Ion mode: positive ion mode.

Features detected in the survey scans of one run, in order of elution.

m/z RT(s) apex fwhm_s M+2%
369.110 114 3.9e4 2 -
149.058 114 3.6e4 3 -
654.095 114 3.3e4 2 -
102.046 114 2.9e4 2 -
91.054 114 2.5e4 2 -
119.071 114 2.1e4 2 -
131.049 114 1.6e4 2 -
93.068 114 1.5e4 2 -
77.038 114 1.4e4 3 -
267.029 114 1.4e4 3 -
204.032 114 1.2e4 2 -
572.135 114 1.0e4 2 -
234.059 114 9.1e3 3 -
346.527 114 8.5e3 2 -
692.045 114 8.2e3 2 -
117.056 114 6.2e3 3 -
391.091 114 6.0e3 2 -
534.190 114 5.6e3 2 -
621.332 114 1.1e4 2 -
302.001 114 1.0e4 2 -
333.989 114 9.5e3 3 -
247.128 114 7.1e3 3 -
453.063 114 6.6e3 2 -
279.092 115 8.5e3 36 -
491.585 115 1.1e4 2 -
550.114 115 9.0e3 2 -
439.596 115 7.3e3 2 -
510.559 115 5.7e3 2 -
589.138 115 1.7e4 2 -
476.036 115 5.3e3 1 -
306.051 116 1.4e4 2 -
479.287 116 1.4e4 2 -
573.143 116 1.2e4 2 -
462.100 116 8.8e3 2 -
495.167 116 6.2e3 2 -
367.148 116 3.7e4 2 -
336.070 116 1.4e4 2 -
440.091 116 6.7e3 2 -
480.071 116 5.8e3 3 -
472.281 116 2.1e4 2 -
244.165 116 9.5e3 2 -
357.248 116 6.7e3 3 -
483.273 117 2.3e4 2 -
308.688 117 6.9e3 2 -
494.261 117 5.3e3 2 -
459.598 117 6.6e3 1 -
364.704 117 1.1e4 2 -
386.687 117 7.1e3 2 -
240.102 118 2.3e4 2 -
412.699 118 6.7e3 2 -
751.382 118 6.0e3 2 -
480.252 118 6.0e3 2 -
398.175 118 5.6e3 2 -
342.165 118 2.9e4 2 -
136.062 118 2.1e4 2 -
240.099 118 1.7e4 3 -
236.070 118 8.0e3 13 -
346.964 118 5.3e3 2 -
574.127 118 3.0e4 2 -
306.542 118 1.4e4 2 -
328.694 119 1.1e4 2 -
305.085 119 1.1e4 2 -
408.223 119 3.5e4 2 -
509.220 119 1.9e4 2 -
487.239 119 1.3e4 2 -
430.203 119 1.2e4 2 -
350.702 119 1.0e4 2 -
427.195 119 9.1e3 2 -
498.228 119 8.8e3 2 -
452.097 119 5.6e3 3 -
465.703 119 5.3e3 2 -
285.134 119 1.0e4 2 -
370.204 120 5.5e3 2 -
255.942 120 8.5e3 8 -
160.986 120 1.2e4 124 -
546.805 120 1.3e4 2 -
600.346 120 1.0e4 3 -
377.521 120 6.3e3 2 -
381.701 121 2.8e4 2 -
88.952 121 2.5e4 1 -
316.055 121 2.4e4 1 -
198.939 121 1.6e4 1 -
88.021 121 1.3e4 2 -
318.877 121 1.1e4 2 -
280.097 121 1.1e4 1 -
273.954 121 1.1e4 21 -
231.908 121 1.0e4 4 -
77.037 121 9.3e3 2 -
350.832 121 9.1e3 2 -
100.110 121 8.0e3 2 -
185.022 121 7.3e3 65 -
315.678 122 4.9e4 2 -
334.649 122 9.5e3 2 -
630.346 122 8.1e3 2 -
315.184 122 6.8e3 2 -
517.263 122 5.7e3 2 -
427.223 122 3.4e4 2 -
394.215 122 1.3e4 3 -
348.101 122 6.4e3 2 -
337.197 122 5.5e3 2 -
472.237 123 2.2e4 3 -
438.742 123 1.0e4 2 -
255.942 123 9.4e3 3 -
472.241 123 2.0e4 3 -
273.058 123 9.0e3 2 -
137.044 123 6.8e3 2 -
311.123 123 5.9e3 2 -
295.127 124 1.7e4 2 -
446.906 124 9.2e3 2 -
457.753 124 1.3e4 2 -
479.734 124 7.7e3 2 -
279.092 124 6.6e3 2 -
218.151 124 5.8e3 9 -
335.428 124 5.4e3 2 -
468.744 125 2.1e4 2 -
360.201 125 1.5e4 2 -
427.141 125 2.1e4 2 -
255.945 126 9.8e3 2 -
172.309 126 1.1e4 1 -
387.667 126 5.5e3 2 -
221.653 126 9.1e3 3 -
220.117 127 1.9e4 2 -
217.369 127 1.4e4 2 -
117.038 127 8.4e3 2 -
195.122 127 1.8e4 2 -
233.077 127 1.3e4 2 -
449.208 127 6.2e3 2 -
252.071 128 2.2e4 2 -
300.688 128 9.7e3 2 -
578.301 128 5.9e3 2 -
424.194 129 1.6e4 2 -
406.200 129 1.2e4 2 -
234.078 129 6.6e3 2 -
409.169 129 5.7e3 2 -
347.851 129 1.7e4 2 -
247.128 129 1.6e4 2 -
461.250 129 1.1e4 2 -
521.267 129 1.0e4 2 -
345.249 129 9.5e3 2 -
390.212 129 8.6e3 1 -
344.685 129 8.3e3 2 -
450.262 129 6.7e3 2 -
360.498 129 6.0e3 2 -
201.122 130 6.5e3 3 -
431.529 130 6.4e3 2 -
533.326 130 1.1e4 2 -
635.803 130 5.7e3 2 -
267.169 130 2.1e4 2 -
390.204 130 1.7e4 2 -
333.211 130 1.5e4 2 -
257.975 130 5.4e3 8 -
118.122 130 5.4e3 21 -
294.172 131 9.8e3 2 -
430.698 131 7.4e3 3 -
243.133 131 5.7e3 1 -
329.199 131 5.7e3 3 -
139.018 131 8.2e3 121 -
345.195 132 7.3e3 2 -
207.111 132 9.3e3 2 -
389.239 132 9.1e3 2 -
218.151 132 6.5e3 5 -
543.621 132 6.1e3 2 -
154.990 132 5.4e3 118 -
402.192 133 6.8e3 3 -
334.162 133 2.2e4 2 -
279.092 133 6.8e3 8 -
403.561 133 6.1e3 2 -
446.258 133 9.4e3 2 -
593.327 133 8.8e3 2 -
316.141 133 6.8e3 1 -
373.200 133 6.8e3 2 -
384.184 134 5.9e4 2 -
630.346 134 3.1e4 2 6
256.459 134 2.6e4 2 -
430.228 134 9.6e3 2 -
365.557 134 6.9e3 1 -
403.160 134 6.2e3 3 -
388.151 134 5.4e3 2 -
729.412 134 4.6e4 2 8
356.205 134 2.1e4 2 -
518.261 134 1.7e4 3 -
472.758 134 1.4e4 2 -
213.157 134 1.2e4 2 -
185.163 134 6.5e3 2 -
334.648 134 6.1e3 2 -
365.905 134 5.4e3 2 -
302.195 134 3.2e4 2 -
391.689 134 6.6e3 2 -
426.710 135 7.3e3 1 -
621.756 135 6.3e3 2 -
290.945 135 6.2e3 63 -
266.648 135 1.4e4 2 -
390.212 135 9.6e3 2 -
480.260 135 6.3e3 2 -
380.210 135 5.7e3 2 -
391.228 136 5.5e4 2 -
586.339 136 1.1e4 2 -
532.284 136 1.0e4 2 -
285.622 136 7.7e3 2 -
218.148 136 5.7e3 8 -
229.152 136 8.7e3 3 -
476.756 136 2.8e4 2 -
318.176 136 2.0e4 2 -
462.225 136 1.2e4 2 -
373.724 136 1.1e4 2 -
330.823 136 5.6e3 2 -
255.942 137 1.1e4 11 -
555.790 137 6.7e3 2 -
181.070 137 5.9e3 2 -
340.683 137 2.9e4 3 -
500.921 137 1.2e4 2 -
359.657 137 9.4e3 3 -
560.771 137 9.1e3 2 -
680.359 137 6.0e3 5 -
142.976 138 2.3e4 24 -
446.259 138 1.6e4 3 -
636.297 138 8.6e3 2 -
647.286 138 6.5e3 2 -
239.149 138 3.3e4 1 -
298.096 138 2.7e4 2 -
382.209 138 2.1e4 2 -
277.103 138 1.1e4 3 -
136.061 138 9.3e3 3 -
255.945 138 9.9e3 4 -
763.406 138 6.0e3 2 -
561.562 138 5.8e3 2 -
561.815 138 5.6e3 2 -
544.057 138 8.3e3 2 -
543.804 138 6.7e3 2 -
571.061 138 5.5e3 2 -
569.068 139 1.1e4 2 -
569.320 139 9.7e3 3 -
551.559 139 9.1e3 2 -
551.814 139 5.6e3 2 -
276.181 140 1.8e4 2 -
229.155 140 1.7e4 3 -
346.221 140 1.2e4 2 -
348.176 140 9.6e3 2 -
485.356 140 4.7e4 2 -
227.078 140 2.5e4 2 -
243.184 140 2.3e4 3 -
229.152 140 1.7e4 4 -
159.092 140 4.3e4 2 -
143.073 140 4.1e4 1 -
188.318 140 4.0e4 2 -
117.057 140 3.8e4 2 -
132.080 140 3.4e4 2 -
115.053 140 3.0e4 2 -
289.049 140 2.4e4 2 -
142.065 140 2.1e4 2 -
130.064 140 1.9e4 2 -
243.044 140 1.3e4 2 -
306.038 140 1.0e4 2 -
160.075 140 1.0e4 2 -
447.134 140 9.4e3 1 -
373.000 140 6.9e3 3 -
442.998 140 5.5e3 2 -
244.165 140 5.4e3 2 -
91.054 140 5.3e3 2 -
622.328 141 1.4e4 2 -
622.573 141 9.0e3 3 -
622.079 141 8.8e3 3 -
498.064 141 6.9e3 2 -
497.861 141 5.8e3 2 -
416.248 141 2.1e4 3 -
279.092 141 7.6e3 4 -
590.314 141 1.6e4 2 -
590.061 141 1.0e4 2 -
472.450 141 6.1e3 2 -
708.356 142 1.1e4 2 -
566.892 142 9.4e3 2 -
708.106 142 9.4e3 2 -
567.089 142 8.7e3 2 -
466.228 142 7.7e3 2 -
566.688 142 6.9e3 2 -
422.142 142 5.9e3 2 -
590.811 142 5.5e3 2 -
547.633 142 5.4e3 2 -
734.300 142 3.7e4 2 10
386.626 142 3.5e4 2 -
543.312 142 2.2e4 2 7
291.132 142 6.4e3 2 -
378.639 142 5.7e3 2 -
367.652 142 5.5e3 2 -
143.996 143 5.8e4 40 -
297.166 143 1.2e4 3 -
577.262 143 8.6e3 2 -
441.330 143 8.5e3 2 -
114.090 143 5.4e3 2 -
682.046 143 6.1e3 2 -
276.177 144 1.4e4 2 -
459.241 144 9.1e3 2 -
448.257 144 8.7e3 2 -
692.041 144 7.9e3 3 -
456.236 144 7.0e3 2 -
304.491 144 6.2e3 2 -
873.512 144 5.9e3 2 -
448.751 144 5.7e3 2 -
561.280 145 8.5e3 2 -
279.092 145 6.7e3 3 -
590.305 145 6.0e3 3 -
261.143 145 4.1e4 2 -
368.228 145 8.5e3 1 -
269.160 145 7.9e3 2 -
332.173 145 1.1e4 2 -
339.163 145 9.9e3 2 -
455.205 145 8.9e3 2 -
663.334 145 8.2e3 2 -
341.659 145 7.4e3 2 -
362.190 145 6.7e3 2 -
341.908 145 6.1e3 2 -
332.421 145 5.8e3 2 -
601.312 145 5.5e3 3 -
450.205 145 5.5e3 2 -
718.302 146 8.9e3 2 -
378.630 146 8.3e3 2 -
572.285 146 7.9e3 3 -
549.748 146 5.9e3 2 -
326.170 146 6.1e3 2 -
321.129 146 1.4e4 2 -
300.199 146 1.1e4 2 -
686.316 147 8.7e3 2 -
362.635 147 5.5e3 2 -
517.297 147 1.9e4 2 -
278.126 147 1.2e4 2 -
155.154 147 9.8e3 2 -
504.938 147 6.1e3 3 -
324.135 147 1.4e4 2 -
368.125 147 1.3e4 2 -
403.886 147 1.3e4 2 -
361.676 147 8.7e3 2 -
406.555 147 7.9e3 2 -
605.324 147 7.9e3 2 -
504.932 147 6.2e3 2 -
526.934 147 6.1e3 2 -
255.945 148 1.1e4 4 -
434.875 148 1.3e4 2 -
437.730 148 9.6e3 3 -
547.949 148 8.6e3 2 -
651.805 148 8.3e3 2 -
447.523 148 6.7e3 2 -
471.204 149 1.1e4 2 -
461.247 149 1.1e4 2 -
469.774 149 8.3e3 2 -
691.367 149 5.6e3 2 -
458.554 149 2.7e4 2 -
687.325 149 1.2e4 2 -
491.759 149 1.0e4 2 -
301.117 149 7.7e3 4 -
534.741 149 6.8e3 2 -
683.295 149 6.7e3 2 -
477.561 149 2.8e4 2 -
295.573 149 1.4e4 2 -
128.019 149 1.4e4 109 -
590.138 149 1.2e4 2 -
424.896 149 1.1e4 2 -
384.770 149 8.3e3 2 -
715.835 149 7.6e3 2 -
760.881 150 2.4e4 2 -
174.022 150 1.5e4 3 -
520.908 150 1.3e4 3 -
779.853 150 1.1e4 3 -
522.290 150 1.1e4 2 -
505.264 150 9.3e3 3 -
771.870 150 8.1e3 3 -
514.915 150 5.8e3 3 -
388.153 150 5.4e3 2 -
520.243 150 3.2e4 3 -
268.656 150 1.7e4 3 -
438.915 150 9.3e3 2 -
218.151 151 5.6e3 10 -
279.094 151 5.3e4 2 -
213.985 151 4.8e4 1 -
241.980 151 3.7e4 2 -
316.053 151 2.2e4 1 -
198.940 151 1.7e4 1 -
318.876 151 1.2e4 2 -
231.907 151 9.9e3 5 -
101.949 151 6.7e3 11 -
167.012 151 1.3e4 87 -
120.080 151 8.8e3 3 -
585.370 151 7.2e3 2 -
407.221 152 4.0e4 2 7
429.202 152 1.3e4 3 -
803.320 152 7.3e3 2 -
393.176 152 2.8e4 2 -
517.910 152 2.2e4 2 -
535.880 152 1.9e4 2 -
784.343 152 1.7e4 2 -
402.166 152 1.4e4 2 -
402.414 152 1.3e4 2 -
490.208 152 1.2e4 3 -
776.355 152 1.1e4 2 -
388.684 152 1.0e4 2 -
488.282 152 1.0e4 3 -
388.933 152 9.3e3 2 -
617.324 152 8.9e3 2 -
393.428 152 8.6e3 2 -
530.556 152 8.6e3 2 -
417.245 152 7.0e3 2 -
